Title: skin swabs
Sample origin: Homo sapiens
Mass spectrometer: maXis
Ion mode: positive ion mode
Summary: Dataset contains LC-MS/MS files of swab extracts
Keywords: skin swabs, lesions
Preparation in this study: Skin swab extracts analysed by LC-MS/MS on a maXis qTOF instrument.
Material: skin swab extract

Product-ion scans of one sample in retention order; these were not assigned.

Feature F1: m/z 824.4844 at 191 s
824.481  9999
822.414  541
808.486  1357
808.439  535
807.468  1282
807.447  1247
804.870  541
467.161  596
383.227  555
261.130  637
239.143  726
177.117  1042
173.083  994
155.069  548

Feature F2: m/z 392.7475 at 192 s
384.734  2021
384.236  3083
309.191  577
265.166  1185
243.152  1165
221.138  2915
199.125  1528
195.122  765
177.111  5288
155.100  583
134.090  741
133.087  9999
131.068  695
89.061  3610

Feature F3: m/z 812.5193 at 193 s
812.519  9999
809.588  881
809.323  712
769.466  558
767.473  727
760.113  925
540.951  624
451.240  1050
437.139  609
329.144  550
265.168  683
203.140  793
129.074  580
81.033  720

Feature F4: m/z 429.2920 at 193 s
427.156  4658
226.109  4931
219.182  5024
178.113  6620
177.113  9682
173.086  5385
156.085  5297
134.092  7489
133.087  9999
130.062  5844
118.095  4702
99.043  6440
89.062  8583
87.044  6757

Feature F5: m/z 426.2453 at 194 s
423.706  1251
417.241  3203
393.219  1289
373.213  1597
353.206  1540
241.134  1363
219.121  2344
177.112  5424
175.101  3117
155.069  3164
133.086  9999
130.087  2688
89.060  8998
87.047  3484

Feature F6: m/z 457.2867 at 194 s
455.295  4314
448.774  9999
441.767  6762
440.164  4167
425.224  4265
424.258  5834
396.909  4118
361.163  4804
285.172  3921
263.152  4655
177.113  6567
133.091  6713
117.096  4018
89.060  8334

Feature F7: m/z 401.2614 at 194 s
387.175  2912
384.257  6889
383.266  9999
254.138  4592
249.175  2666
243.155  3259
237.073  4419
205.148  5580
199.132  2964
193.052  7431
147.101  6591
133.087  9726
103.075  7133
103.042  4692

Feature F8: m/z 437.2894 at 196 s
435.215  6025
434.785  2009
417.211  1738
320.085  2325
282.170  2167
267.121  2099
263.147  2257
223.065  2076
221.096  1850
184.012  2461
177.115  9999
133.090  9052
131.075  4423
90.063  1715

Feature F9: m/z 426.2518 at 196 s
426.255  1695
417.739  5351
417.238  8637
395.233  1564
266.165  1538
232.129  1898
221.139  1977
177.111  8769
166.095  1942
144.079  2153
134.091  2091
133.087  9999
90.063  1846
89.059  5634

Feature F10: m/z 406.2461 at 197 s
398.249  1274
368.203  1618
362.253  1439
326.230  3508
323.166  1319
308.220  2189
289.151  1244
288.193  1649
199.122  1334
193.058  1439
177.112  2519
170.120  1499
133.087  9999
130.083  1260

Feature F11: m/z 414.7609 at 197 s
413.232  2333
398.249  2203
397.238  5634
353.214  2873
334.128  2527
252.158  2355
243.150  2549
221.140  2181
199.125  2268
198.127  2571
177.115  5375
167.022  1943
133.089  9999
89.061  5571

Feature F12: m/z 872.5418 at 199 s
872.539  9999
841.810  521
617.360  434
406.208  443
393.147  595
359.224  447
293.117  618
240.113  489
221.132  586
178.113  434
175.109  493
133.089  1282
131.071  886
89.063  480

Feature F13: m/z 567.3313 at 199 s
567.335  9999
557.594  2220
547.286  1357
518.747  1645
448.741  1565
415.256  2348
374.210  1310
353.244  1756
322.945  1357
287.151  1326
243.142  1582
137.062  2812
133.087  7074
89.058  3386

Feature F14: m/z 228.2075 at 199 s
228.209  5660
220.011  2213
211.139  2126
195.133  2643
184.173  2156
183.152  9999
176.097  2414
175.098  2156
159.964  2356
137.985  2673
124.957  2069
105.016  1639

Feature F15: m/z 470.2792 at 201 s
461.775  2333
461.262  6479
459.287  2007
458.783  2837
450.777  2106
265.164  2140
221.151  1130
177.113  4770
175.097  1017
166.091  1056
134.090  1833
133.089  9999
102.069  1249
89.060  5122

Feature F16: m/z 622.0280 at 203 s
622.029  9999
619.877  1637
611.855  1482
611.365  829
540.006  604
475.994  870
290.928  649
267.934  645
261.133  682
239.152  518
134.086  547
133.086  911
113.059  662
89.063  751

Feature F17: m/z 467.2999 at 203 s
406.270  4262
276.156  5371
235.124  5737
232.127  3557
222.133  3388
221.134  5000
183.157  4328
177.114  9062
166.094  3557
133.086  6645
113.058  4362
103.078  6108
103.041  8656
89.060  9999

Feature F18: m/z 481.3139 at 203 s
479.249  1560
472.787  875
472.291  1902
283.175  928
265.163  1983
243.150  1656
221.139  3381
177.112  5546
134.088  1056
133.086  9999
131.070  1144
117.093  896
102.065  1286
89.061  9521

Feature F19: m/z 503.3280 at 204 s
501.763  7753
501.259  7465
501.217  6049
494.954  4243
494.823  6586
488.876  3999
307.066  3755
296.154  5024
237.085  5268
221.139  5561
177.122  6586
133.087  9999
111.040  4975
89.064  6830

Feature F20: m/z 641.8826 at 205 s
641.887  8241
634.360  4487
633.876  5165
633.369  8666
623.172  2998
481.267  3191
415.255  2727
393.211  2824
349.182  4235
221.138  2418
195.126  2824
177.112  6284
133.089  9999
89.061  4372

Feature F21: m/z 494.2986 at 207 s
494.297  1733
491.474  1295
479.239  1277
461.285  1040
428.255  1067
233.075  1122
221.138  3093
199.127  2143
177.113  5000
175.097  1496
155.099  2719
133.088  9999
89.061  5034
87.046  1360

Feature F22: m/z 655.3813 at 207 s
655.383  9999
653.377  2549
652.867  1488
645.348  1983
503.796  1900
393.213  2905
349.044  2905
333.064  3278
311.077  2700
195.124  1708
177.117  3442
155.072  3940
133.088  3403
89.061  5082

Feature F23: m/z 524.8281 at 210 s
523.281  2624
517.320  2197
507.258  2422
442.287  2085
371.212  2309
309.697  2578
221.135  2219
201.110  2690
199.125  3205
177.111  4035
133.086  9999
117.125  2219
103.042  3632
89.062  5693

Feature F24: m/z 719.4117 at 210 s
716.438  3943
710.897  4406
710.394  9491
708.422  7913
707.927  5013
699.405  3366
569.316  3409
525.291  3682
481.261  3409
437.236  3092
393.208  3452
287.151  5374
261.133  3366
133.087  9999

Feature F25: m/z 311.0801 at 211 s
309.206  4053
309.167  2757
295.206  3516
275.199  4757
273.155  5677
263.128  2271
257.129  2594
245.107  5514
219.023  3028
211.124  4326
201.120  3569
192.167  4216
156.009  9999
154.058  2757

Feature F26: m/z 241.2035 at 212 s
207.139  3789
205.105  6264
195.087  947
186.122  2632
123.119  9999
107.086  3842

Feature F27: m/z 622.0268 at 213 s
622.028  9999
620.414  948
541.004  469
540.005  691
477.989  714
476.001  585
413.978  691
381.728  393
373.973  406
289.940  509
285.950  423
267.933  449
251.915  410
177.111  750

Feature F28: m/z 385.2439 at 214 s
385.243  9999
377.193  1499
367.170  1220
327.196  981
326.189  995
307.184  968
306.210  1379
229.135  955
211.072  1233
195.095  942
175.118  2281
133.089  1180
116.092  1114
116.069  1698

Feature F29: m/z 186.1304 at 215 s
186.128  9999
181.960  1826
171.143  2207
164.115  1471
163.121  7436
147.113  2070
145.939  3215
145.104  6264
144.956  2425
143.958  1608
133.105  1961
127.094  2070
99.062  2370
84.960  2452

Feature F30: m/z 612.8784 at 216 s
612.879  3020
604.884  1390
505.769  1091
353.230  1294
351.195  1149
251.161  1139
221.133  1177
178.115  1506
177.113  2614
175.106  1689
133.086  9999
131.072  1506
103.039  1593
89.060  3630

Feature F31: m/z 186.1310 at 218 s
186.129  9999
168.108  1081
164.120  449
163.936  778
163.145  2114
163.117  7387
162.088  753
146.109  911
145.104  4362
143.957  280
142.085  1203
127.100  729

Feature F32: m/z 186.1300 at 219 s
186.130  9530
181.123  2744
165.114  2966
164.122  2032
163.116  9999
145.105  6972
136.829  488
127.979  1178
127.095  2256
117.982  1423
117.073  1260

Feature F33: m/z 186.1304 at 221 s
186.130  5356
181.130  887
164.183  488
163.116  9999
146.961  1243
145.107  2988
143.067  725
127.097  1317
117.073  1286
99.065  1908
99.047  991

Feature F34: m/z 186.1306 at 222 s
186.133  9999
181.955  1125
169.127  524
167.106  672
164.116  785
163.115  2793
145.955  663
145.107  3474
128.098  1579
127.093  925
103.056  759
100.061  689
99.062  1597
84.996  628

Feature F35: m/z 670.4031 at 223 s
670.401  4472
668.325  3134
668.060  2934
646.700  3191
624.054  2934
623.029  3960
622.029  6381
477.985  3361
371.139  3049
307.076  2964
177.111  9999
175.096  3105
164.984  3733
133.088  6611

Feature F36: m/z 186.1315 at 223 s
186.134  9999
181.927  1322
169.975  1621
169.122  4040
164.116  2419
163.115  9623
146.106  1272
145.107  2344
129.084  1471
127.094  7529
117.074  1546
99.064  2269
93.968  1296

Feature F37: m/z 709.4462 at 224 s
709.445  9999
707.916  3503
700.929  3828
657.100  2459
657.000  2876
589.991  2783
452.250  2597
366.224  3620
281.100  2854
237.071  2900
177.113  3574
133.089  7958
120.091  2413
89.063  2622

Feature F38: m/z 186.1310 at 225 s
186.132  8559
182.124  831
181.124  831
175.102  435
164.114  1477
163.115  9999
145.103  9325
143.961  1042
129.969  686
129.047  1214
127.091  1240
107.091  1174
99.049  1108
76.025  897

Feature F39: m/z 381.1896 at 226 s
381.194  2695
363.186  2417
362.203  2472
349.205  2695
345.177  2527
259.138  3166
259.101  2306
233.122  2805
225.112  2361
193.052  3388
191.105  9999
173.102  2195
169.125  2917
163.114  2500

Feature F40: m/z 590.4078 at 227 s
590.409  9999
588.402  3103
586.022  2651
573.374  5771
385.181  1997
307.216  1577
247.085  1661
235.124  2433
221.146  1896
133.083  4245
131.070  1980
107.082  1728
89.059  2851
87.037  1627

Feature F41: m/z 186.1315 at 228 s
186.129  4016
182.176  394
168.103  1811
164.119  1023
163.114  9999
163.003  1378
145.105  7065
140.999  1929
128.951  1142
127.098  3405

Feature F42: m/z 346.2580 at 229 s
331.187  1883
328.252  7172
326.232  2064
310.243  9999
308.218  3808
303.051  1643
276.991  2946
258.819  1943
251.199  2986
223.152  2385
217.190  2724
205.057  1623
143.089  2044
107.085  2084

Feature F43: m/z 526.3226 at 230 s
518.966  1339
344.219  1521
328.207  2406
320.186  1391
273.100  2119
266.162  1274
265.170  1443
251.098  1495
155.096  2600
146.095  1534
133.086  9999
131.068  1651
89.078  1313
89.062  2328

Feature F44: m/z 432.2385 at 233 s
415.256  1930
415.212  4209
321.177  2573
304.142  2413
293.210  4370
286.114  3325
228.119  9999
226.142  1957
204.084  3083
184.921  1876
164.086  1849
155.101  5229
123.078  2546
89.063  4960

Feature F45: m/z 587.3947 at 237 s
584.325  4521
569.816  3012
569.317  3391
544.205  2978
399.212  3493
359.161  2944
351.234  4348
307.211  5170
177.115  4348
161.118  3391
155.095  5239
147.100  4040
133.086  7397
103.078  9999

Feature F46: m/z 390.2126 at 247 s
375.298  3143
371.175  4328
355.273  3504
344.236  3761
313.139  2990
277.185  3041
261.113  3813
205.198  3403
201.073  9999
185.097  3196
173.091  8141
166.078  3298
153.131  3298
95.086  3143

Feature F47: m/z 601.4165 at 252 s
601.413  5322
516.322  3669
480.807  3022
423.290  3022
307.213  2553
303.184  2805
265.150  2590
191.134  2949
184.174  2661
175.142  2590
133.085  6259
124.089  3562
103.074  9999
89.060  4963

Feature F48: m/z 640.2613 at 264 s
640.263  2671
638.412  4829
637.404  6332
623.227  4101
413.189  2717
386.084  3325
385.088  7328
331.708  3154
232.132  3227
177.112  3010
168.108  2695
133.088  9999
111.078  2961
89.061  8153

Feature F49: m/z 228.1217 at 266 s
228.121  9999
226.107  666
218.871  851
189.039  759
175.147  2311
145.936  816
139.111  678
127.076  965
115.037  575
109.100  759
99.086  655
95.088  839

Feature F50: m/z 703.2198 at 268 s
703.219  9999
701.346  4558
668.332  3672
662.859  4472
570.071  4091
518.330  3796
376.239  3881
307.205  5190
233.069  3545
207.857  4135
205.142  4177
191.133  4345
143.113  4682
124.082  9491

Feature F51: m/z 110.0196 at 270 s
110.016  6562
102.016  4655
99.015  9999
87.006  7177

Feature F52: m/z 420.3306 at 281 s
420.330  9999
418.347  1011
375.143  1223
374.359  1210
359.211  1091
344.189  1170
342.305  1157
327.225  1701
321.228  1011
252.145  2193
213.162  1050
206.141  1277
190.107  2619
139.065  1037

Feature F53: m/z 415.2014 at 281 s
415.200  9999
408.296  504
407.240  682
371.133  1466
357.210  1459
343.200  793
343.130  541
306.146  555
277.115  637
275.069  615
245.138  1400
228.120  763
199.149  600
149.135  541

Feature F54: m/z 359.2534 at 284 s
357.211  1848
354.151  1588
341.230  1913
316.271  1490
315.264  5087
297.260  5654
288.265  1766
287.275  3064
227.219  1686
226.216  9252
141.065  2529
133.098  3501
116.073  3029
115.090  9999

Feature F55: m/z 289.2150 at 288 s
289.215  9999
287.063  2094
271.226  2209
251.934  1047
242.268  5814
212.241  7209
189.043  4071
149.100  5290
137.093  5061
116.068  872
95.088  3721
91.055  6571

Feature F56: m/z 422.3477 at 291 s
422.348  9999
420.309  521
403.283  521
389.250  626
305.169  594
243.251  545
242.249  1033
226.208  684
220.142  618
219.140  1090
207.066  699
175.151  928
169.103  684
143.091  610

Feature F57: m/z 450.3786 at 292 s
450.380  9999
433.261  553
432.383  903
430.781  574
415.240  686
374.116  553
343.278  805
313.147  595
300.290  1645
256.269  1274
252.233  672
240.255  560
229.204  567
225.175  861

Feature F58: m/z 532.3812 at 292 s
532.388  6742
530.850  1562
530.340  3137
467.091  1187
364.195  9999
276.136  1187
244.134  1316
237.082  1280
195.097  1387
179.109  1246
149.025  1187
133.088  1457
101.058  2162
89.061  1210

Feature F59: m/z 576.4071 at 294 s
576.407  9999
488.357  974
409.222  1080
408.221  4480
401.314  519
400.304  1338
356.278  565
331.167  565
287.143  985
272.146  917
243.116  890
228.120  724
177.112  1106
110.037  485

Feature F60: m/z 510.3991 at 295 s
510.400  9999
508.395  812
494.290  767
482.227  926
447.290  721
371.227  767
339.157  774
317.213  948
242.252  926
241.179  736
231.137  827
228.128  759
195.034  774
187.129  873

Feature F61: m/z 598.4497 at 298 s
598.450  9999
446.354  1334
426.270  1235
383.952  1268
237.081  1499
233.075  1301
221.136  1885
219.125  1356
218.145  1147
214.127  1543
177.119  1389
133.084  2272
89.062  1908
87.048  1444

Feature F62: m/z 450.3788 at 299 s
450.377  9999
395.206  255
285.180  289
281.255  232
235.178  312
226.253  240
213.253  247
213.232  227
212.236  3752
209.998  255
201.171  314
191.179  245
189.161  268
184.179  291

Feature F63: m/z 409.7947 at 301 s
407.365  2883
407.270  4953
394.224  3039
388.335  2759
375.345  2978
334.278  3198
272.267  2883
268.706  3134
254.249  2663
228.192  2727
218.143  2602
155.102  3291
135.119  3667
89.060  9999

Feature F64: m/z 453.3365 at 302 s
453.342  9999
451.274  1826
407.331  3779
362.282  1615
290.739  2232
281.107  1643
235.164  1910
219.172  3076
189.161  2176
187.151  2135
165.101  2232
133.090  3132
111.045  1798
89.061  1798

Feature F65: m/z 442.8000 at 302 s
442.797  9999
440.238  3044
418.349  3979
405.758  3911
367.275  3530
360.309  5053
307.266  3044
268.714  3598
228.132  3459
226.109  3945
218.088  5087
212.107  3737
171.131  3322
133.076  3322

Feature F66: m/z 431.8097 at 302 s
430.291  7079
429.283  9999
387.239  2351
361.145  1980
304.260  2203
271.201  1857
241.110  2030
233.170  3366
233.149  1806
228.121  2722
226.109  1832
149.132  2079
124.080  2401
103.075  2573

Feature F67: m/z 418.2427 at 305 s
418.237  6454
401.212  9999
399.283  9604
381.273  4841
329.168  3227
317.159  3071
255.157  4094
239.153  3977
222.150  3188
205.146  3857
201.107  4487
181.036  4094
175.152  4016
159.118  3779

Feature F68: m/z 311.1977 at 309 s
311.198  2340
295.178  915
287.874  1723
276.244  638
276.185  638
252.160  1830
221.088  1489
190.002  404
143.007  9999
142.939  1297
141.167  2042
111.078  1191
98.984  4106

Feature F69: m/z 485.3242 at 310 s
485.325  9999
461.134  928
442.134  948
442.096  870
397.117  918
355.150  879
297.232  879
227.186  879
146.110  1027
142.940  1036
123.114  918
103.082  1251
99.048  1114
89.061  958

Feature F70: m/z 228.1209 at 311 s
228.123  9999
219.111  2944
214.062  1487
209.155  3527
187.091  1399
172.092  2478
156.084  2507
118.970  3557
109.101  1457
97.989  1283

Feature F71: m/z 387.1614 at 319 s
385.197  1925
364.149  1714
346.132  1971
341.127  9999
323.120  2839
309.189  1925
305.108  5893
281.177  1620
229.153  1971
211.197  1854
183.170  2088
173.080  1572
136.919  3310
89.059  1902

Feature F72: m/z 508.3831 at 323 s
508.383  4929
506.315  3525
492.393  3488
437.271  3274
428.173  4711
402.318  8666
402.290  3525
359.297  3632
358.296  9999
317.310  3991
314.273  6113
256.260  3418
226.215  7914
157.121  3452

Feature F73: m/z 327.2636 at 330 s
325.142  5683
313.126  5878
307.104  9503
293.212  6175
287.110  6468
261.210  7253
255.064  5976
243.035  6078
242.120  6663
227.219  6956
226.237  9406
226.219  9999
218.201  8624
107.086  5390

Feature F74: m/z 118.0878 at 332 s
118.124  3640
118.088  9999
118.067  1109

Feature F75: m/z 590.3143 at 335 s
590.311  9999
574.281  4785
573.296  6440
548.878  3066
544.389  4816
418.231  3066
373.182  9877
251.957  3037
227.127  3986
175.086  3557
173.081  8866
160.137  3344
133.086  5703
129.058  5029

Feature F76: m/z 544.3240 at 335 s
544.325  555
541.843  520
500.361  1361
458.314  520
433.765  561
392.037  666
339.200  1121
317.203  643
229.123  619
228.119  9999
223.100  508
133.084  701
109.076  625
101.112  555

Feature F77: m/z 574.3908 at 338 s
574.392  9999
572.440  362
545.263  193
493.300  199
362.856  173
342.219  175
284.981  173
283.157  202
259.102  261
254.251  230
233.172  169
230.218  189
183.064  169
133.084  267

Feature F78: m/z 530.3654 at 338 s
530.364  9999
528.304  464
527.314  503
511.381  598
503.305  509
383.736  610
371.157  470
357.187  470
337.220  570
235.163  878
182.053  626
177.115  671
133.087  872
115.077  498

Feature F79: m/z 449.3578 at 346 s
449.360  9999
426.131  1677
406.352  7182
406.125  1704
367.117  1363
344.186  2424
326.178  1428
303.167  3264
281.250  1612
256.242  2961
255.238  2751
213.167  1467
189.046  1926
133.089  1704

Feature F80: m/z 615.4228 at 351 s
597.364  3029
596.434  4306
459.276  2966
319.224  3657
297.212  3247
293.212  2856
278.139  3159
220.147  3960
189.156  2749
175.135  3874
133.089  9999
121.065  2834
89.060  4760
87.046  4609

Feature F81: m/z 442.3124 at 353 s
442.317  9999
440.227  478
381.168  615
380.331  633
371.139  472
363.309  950
289.108  526
277.131  460
275.208  544
242.191  508
229.203  520
217.194  580
191.142  622
101.059  568

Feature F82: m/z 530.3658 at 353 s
530.365  9999
528.347  2160
527.796  854
469.295  1153
452.082  837
415.246  1127
315.180  905
228.121  931
221.135  871
177.113  948
133.088  2101
131.068  1349
99.045  854
89.061  922

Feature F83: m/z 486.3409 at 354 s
486.339  9999
484.316  796
483.834  630
428.328  1222
408.338  495
407.333  810
365.153  854
254.144  577
243.149  509
239.140  519
189.139  543
177.114  1023
158.103  505
133.088  684

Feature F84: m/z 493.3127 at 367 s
493.313  9999
491.312  238
490.820  243
472.359  361
399.693  276
264.152  240
255.250  952
254.249  1816
240.224  258
233.189  268
232.125  245
205.025  235
161.119  393
118.079  286

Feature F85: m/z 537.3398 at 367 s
537.339  9999
534.361  744
500.346  787
409.383  744
399.307  1135
385.296  850
254.246  1035
243.148  905
221.141  1159
177.108  1178
171.173  1457
133.086  1005
131.110  738
89.062  1196

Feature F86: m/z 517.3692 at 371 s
517.371  9999
515.358  1123
514.418  254
497.452  173
471.337  354
403.229  175
247.206  181
233.187  270
201.049  194
177.109  349
133.086  323
121.066  283
117.091  192
89.062  391

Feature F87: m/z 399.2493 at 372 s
399.244  9999
397.447  2986
397.376  3440
383.265  4480
382.240  2507
310.319  2719
299.160  5253
283.264  3947
283.232  2213
271.152  3174
227.125  2427
165.089  2427
156.950  2453
89.057  2240

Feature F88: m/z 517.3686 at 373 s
517.371  9999
515.363  314
514.408  297
514.351  416
479.313  323
438.370  305
433.242  231
421.355  329
228.209  333
227.201  1877
191.140  218
177.110  316
129.094  248
89.058  261

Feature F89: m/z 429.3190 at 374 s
429.321  9999
427.388  1863
427.318  1076
420.304  453
410.349  589
389.130  566
371.163  566
362.304  413
336.171  425
325.329  1206
324.330  2832
315.194  476
233.183  470
215.207  612

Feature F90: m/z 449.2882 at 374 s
447.204  4228
447.159  4025
370.302  4228
318.197  4146
269.074  4146
266.161  4755
254.245  6627
229.212  4878
227.200  9999
223.149  4673
157.107  3983
134.092  3820
123.121  4349
97.099  3780

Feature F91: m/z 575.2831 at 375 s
575.283  9999
573.356  238
572.372  179
559.400  254
496.417  660
495.322  153
456.335  168
455.336  605
452.411  143
447.266  130
276.165  168
265.103  146
177.112  170
115.077  198
